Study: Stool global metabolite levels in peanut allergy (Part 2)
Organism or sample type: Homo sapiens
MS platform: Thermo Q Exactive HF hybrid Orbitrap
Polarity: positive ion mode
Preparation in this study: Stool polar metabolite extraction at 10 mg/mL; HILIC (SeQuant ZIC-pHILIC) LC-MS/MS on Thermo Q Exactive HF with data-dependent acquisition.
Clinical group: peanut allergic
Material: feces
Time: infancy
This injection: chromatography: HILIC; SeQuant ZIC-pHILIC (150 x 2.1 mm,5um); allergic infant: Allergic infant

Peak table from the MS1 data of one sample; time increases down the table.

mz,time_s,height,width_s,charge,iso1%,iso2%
159.0770,394,2.0e5,19,-,-,-
207.1059,394,1.8e5,21,-,-,-
185.0593,394,1.4e5,16,-,-,-
238.0946,394,1.3e5,10,-,-,-
225.0860,394,1.3e5,18,-,-,-
195.1131,394,1.3e5,15,-,-,-
433.2348,395,6.4e5,31,1,26,-
146.1132,395,2.5e5,9,-,-,-
147.0657,395,2.4e5,13,-,-,-
126.0227,395,2.2e5,11,-,-,-
268.1168,395,2.0e5,34,-,-,-
158.1181,395,1.7e5,21,-,-,-
192.0870,395,1.6e5,15,-,-,-
130.0504,395,1.5e5,8,-,-,-
185.0600,395,1.4e5,15,-,-,-
200.1032,395,1.4e5,14,-,-,-
166.0331,395,1.3e5,12,-,-,-
96.0452,395,1.3e5,15,-,-,-
201.0872,395,1.2e5,25,-,-,-
200.0922,397,6.8e5,45,-,-,-
231.1068,397,3.0e5,6,-,-,-
282.1185,397,2.2e5,25,-,-,-
166.1111,397,1.7e5,10,-,-,-
171.1170,397,1.7e5,26,-,-,-
282.1519,397,1.6e5,27,-,-,-
173.0926,397,1.6e5,33,-,-,-
157.0615,397,1.3e5,18,-,-,-
210.0754,400,2.7e5,25,-,-,-
139.0184,400,2.0e5,30,-,-,-
171.0370,400,1.7e5,10,-,-,-
135.1021,402,7.5e5,14,-,-,-
156.0660,402,6.5e5,25,-,-,-
267.0986,402,6.4e5,19,1,13,-
110.0607,402,6.3e5,16,-,-,-
210.0770,402,5.7e5,14,-,-,-
222.0765,402,4.9e5,13,1,13,-
186.0768,402,3.8e5,18,-,-,-
228.0857,402,3.4e5,10,-,-,-
129.0664,402,3.2e5,10,-,-,-
217.1192,402,3.1e5,34,-,-,-
167.0700,402,3.0e5,15,-,-,-
270.1321,402,2.4e5,17,-,-,-
139.0757,402,2.1e5,19,-,-,-
264.1105,402,1.9e5,26,-,-,-
184.0610,402,1.8e5,14,-,-,-
231.1694,402,1.6e5,28,-,-,-
201.0879,402,1.6e5,13,-,-,-
178.0728,402,1.5e5,22,-,-,-
130.0503,402,1.5e5,14,-,-,-
257.1873,402,1.5e5,15,-,-,-
241.0913,402,1.3e5,12,-,-,-
267.0964,403,5.5e5,19,1,15,-
142.0698,403,3.9e5,18,-,-,-
185.1114,403,3.6e5,19,-,-,-
194.0851,403,3.0e5,9,-,-,-
146.1137,403,2.6e5,13,-,-,-
270.1350,403,2.6e5,16,-,-,-
199.1077,403,2.5e5,32,-,-,-
213.0880,403,2.1e5,33,-,-,-
197.0927,403,2.1e5,6,-,-,-
133.0695,403,1.7e5,14,-,-,-
536.2885,403,1.5e5,30,-,-,-
147.0770,403,1.2e5,22,-,-,-
252.1441,405,2.3e5,26,-,-,-
154.0978,405,1.9e5,25,-,-,-
264.1078,405,1.7e5,24,-,-,-
125.0716,405,1.4e5,23,-,-,-
226.0818,406,6.7e5,22,1,13,-
186.1130,406,3.3e5,16,-,-,-
189.0958,406,1.9e5,19,-,-,-
289.0879,406,1.8e5,13,-,-,-
130.0870,406,1.8e5,13,-,-,-
146.1177,406,1.6e5,18,-,-,-
258.0961,406,1.5e5,23,-,-,-
226.0831,408,6.4e5,18,1,14,-
284.1353,408,3.9e5,23,1,13,-
284.1325,408,3.7e5,22,1,14,-
95.0611,408,3.6e5,13,-,-,-
146.0491,408,2.1e5,12,-,-,-
146.1127,408,2.1e5,11,-,-,-
247.1064,408,1.6e5,19,-,-,-
148.0859,408,1.3e5,21,-,-,-
245.1487,409,1.3e5,21,-,-,-
184.0612,409,1.3e5,10,-,-,-
252.1417,410,2.5e5,28,-,-,-
311.1617,410,1.6e5,16,-,-,-
257.1509,410,1.4e5,18,-,-,-
164.0924,412,7.1e5,22,-,-,-
294.1559,412,4.8e5,29,1,15,-
168.0150,412,3.6e5,14,-,-,-
222.0769,412,2.3e5,15,-,-,-
256.0801,412,2.3e5,33,-,-,-
236.1118,412,2.1e5,20,-,-,-
193.0613,412,1.9e5,20,-,-,-
311.1585,412,1.7e5,13,-,-,-
177.0663,412,1.7e5,19,-,-,-
252.0990,412,1.5e5,20,-,-,-
214.0919,412,1.4e5,29,-,-,-
294.1534,413,5.1e5,25,1,14,-
271.1387,413,3.9e5,21,-,-,-
274.0909,413,3.7e5,29,-,-,-
199.1087,413,2.1e5,23,-,-,-
209.0680,413,2.0e5,13,-,-,-
465.2376,413,2.0e5,16,-,-,-
247.1090,413,1.8e5,22,-,-,-
139.0185,413,1.6e5,12,-,-,-
77.0392,413,1.5e5,16,-,-,-
244.1191,413,1.3e5,14,-,-,-
245.1509,413,1.3e5,13,-,-,-
233.0524,413,1.3e5,23,-,-,-
204.0874,415,5.5e5,23,-,-,-
187.1082,415,4.2e5,8,-,-,-
134.0818,415,4.0e5,19,-,-,-
271.1415,415,3.8e5,16,-,-,-
202.1083,415,3.7e5,10,-,-,-
274.0934,415,3.6e5,31,-,-,-
188.1285,415,3.5e5,13,-,-,-
236.1138,415,2.8e5,21,-,-,-
152.0378,415,2.7e5,16,-,-,-
152.1287,415,2.5e5,32,-,-,-
233.0544,415,1.9e5,18,-,-,-
197.0929,415,1.9e5,11,-,-,-
257.1485,415,1.8e5,19,-,-,-
177.0664,415,1.7e5,7,-,-,-
465.2326,415,1.7e5,19,-,-,-
633.2910,415,1.7e5,16,1,49,-
247.1279,415,1.5e5,16,-,-,-
204.1232,417,4.7e5,20,-,-,-
134.0814,417,4.0e5,15,-,-,-
208.1182,417,3.9e5,29,-,-,-
242.1571,417,3.8e5,22,-,-,-
376.1521,417,3.4e5,16,1,29,-
234.0783,417,2.7e5,37,-,-,-
314.0861,417,2.5e5,22,-,-,-
326.0390,417,2.1e5,16,-,-,-
633.2962,417,1.8e5,13,1,44,-
199.0831,417,1.4e5,27,-,-,-
271.0912,417,1.4e5,14,-,-,-
99.0448,417,1.3e5,9,-,-,-
354.2830,417,1.2e5,19,-,-,-
120.1052,418,5.2e5,12,-,-,-
376.1485,418,4.8e5,13,1,21,-
224.0908,418,2.9e5,23,-,-,-
371.1832,418,2.8e5,9,-,-,-
373.1445,418,2.1e5,13,1,26,-
213.0986,418,2.1e5,46,-,-,-
287.1251,418,1.9e5,29,-,-,-
192.1229,418,1.7e5,10,-,-,-
121.0783,418,1.7e5,12,-,-,-
151.0618,418,1.6e5,16,-,-,-
242.1138,418,1.3e5,9,-,-,-
283.1396,418,1.3e5,19,-,-,-
166.0505,419,8.6e5,7,-,-,-
230.1573,419,8.5e5,13,-,-,-
158.0928,419,7.7e5,23,-,-,-
91.0546,419,3.8e5,9,-,-,-
166.0641,419,3.6e5,12,-,-,-
373.1406,419,3.1e5,13,1,18,-
287.1223,419,2.7e5,13,-,-,-
309.1278,419,2.5e5,25,-,-,-
165.6181,419,2.4e5,8,-,-,-
472.1834,419,2.4e5,8,-,-,-
293.1047,419,2.2e5,16,-,-,-
104.0582,419,2.1e5,7,-,-,-
327.1533,419,2.0e5,23,-,-,-
252.0966,419,2.0e5,22,-,-,-
404.1904,419,1.9e5,19,-,-,-
180.1598,419,1.8e5,13,-,-,-
165.0779,419,1.8e5,17,-,-,-
245.1126,419,1.6e5,26,-,-,-
160.0431,419,1.5e5,9,-,-,-
240.1230,419,1.5e5,16,-,-,-
144.0812,421,6.3e5,20,-,-,-
120.0571,421,5.6e5,9,-,-,-
164.0925,421,5.6e5,27,-,-,-
163.0798,421,4.0e5,25,-,-,-
326.0361,421,2.7e5,20,-,-,-
324.1304,421,2.7e5,20,-,-,-
261.0933,421,2.3e5,21,-,-,-
77.0390,421,2.1e5,12,-,-,-
186.0877,421,2.0e5,20,-,-,-
70.0659,421,1.5e5,12,-,-,-
149.0601,422,8.4e5,17,-,-,-
331.1636,422,7.3e5,15,1,27,-
457.1841,422,7.2e5,19,-,-,-
331.1666,422,6.5e5,16,1,30,-
207.1128,422,5.3e5,15,-,-,-
329.0826,422,3.2e5,15,1,21,-
256.1376,422,2.4e5,30,-,-,-
327.1563,422,2.1e5,13,-,-,-
188.1288,422,2.1e5,12,-,-,-
200.1280,422,2.1e5,19,-,-,-
171.1495,422,2.1e5,32,-,-,-
210.0499,422,2.0e5,20,-,-,-
166.5565,422,1.8e5,13,-,-,-
152.0379,422,1.6e5,6,-,-,-
148.0759,422,1.5e5,4,-,-,-
472.1782,422,1.5e5,10,-,-,-
119.0733,422,1.5e5,9,-,-,-
387.1738,422,1.3e5,23,-,-,-
